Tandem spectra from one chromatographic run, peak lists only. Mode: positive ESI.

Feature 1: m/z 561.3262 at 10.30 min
strong: 559.517 561.324 559.377 559.438 | weak: 515.324 478.804 214.131 282.281 457.283 429.241 362.252 559.142 83.087 190.024 325.216 493.356 559.307 181.085

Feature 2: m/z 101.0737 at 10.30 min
strong: 101.071 | weak: 84.046 83.084

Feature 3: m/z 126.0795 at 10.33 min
strong: 124.088 84.081 124.066

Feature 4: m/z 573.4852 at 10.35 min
strong: 573.490 313.163 310.340 570.487 437.184 338.107 571.594 571.449 249.966 357.119 | weak: 269.128 359.179 567.632 165.053 234.026 236.233 446.238 571.546

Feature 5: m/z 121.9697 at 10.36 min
strong: 121.967 | weak: 83.062

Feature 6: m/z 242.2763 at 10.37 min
strong: 215.898 198.957 174.997 227.151 85.105 225.102 127.149 227.185

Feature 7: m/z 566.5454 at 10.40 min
strong: 264.270 548.538 282.283 236.237 265.272 549.544 | weak: 563.364 439.225 79.049 163.147 200.123 563.530 157.124 265.007 280.786 564.552 432.999 93.118

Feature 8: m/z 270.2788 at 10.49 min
strong: 270.278 230.139 | weak: 234.014 252.125 148.086 229.141 231.143 226.111 233.076 127.087 121.082 200.113 203.052 268.211 135.005 201.208 159.023 201.101

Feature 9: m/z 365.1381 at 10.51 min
strong: 365.136 90.976 158.964 226.954 | weak: 227.953 363.251 191.013 113.058 213.108 297.138 347.182 226.929 190.122 230.986 195.976 251.997 171.064 205.126

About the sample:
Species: Homo sapiens
Acquired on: impact
Clinical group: healthy
Method: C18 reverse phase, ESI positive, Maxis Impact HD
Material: feces
Time: day 12
Extract: ethanol-water (9:1)
Dataset: Malawi Legume Study
Keywords: Stool, metabolomics
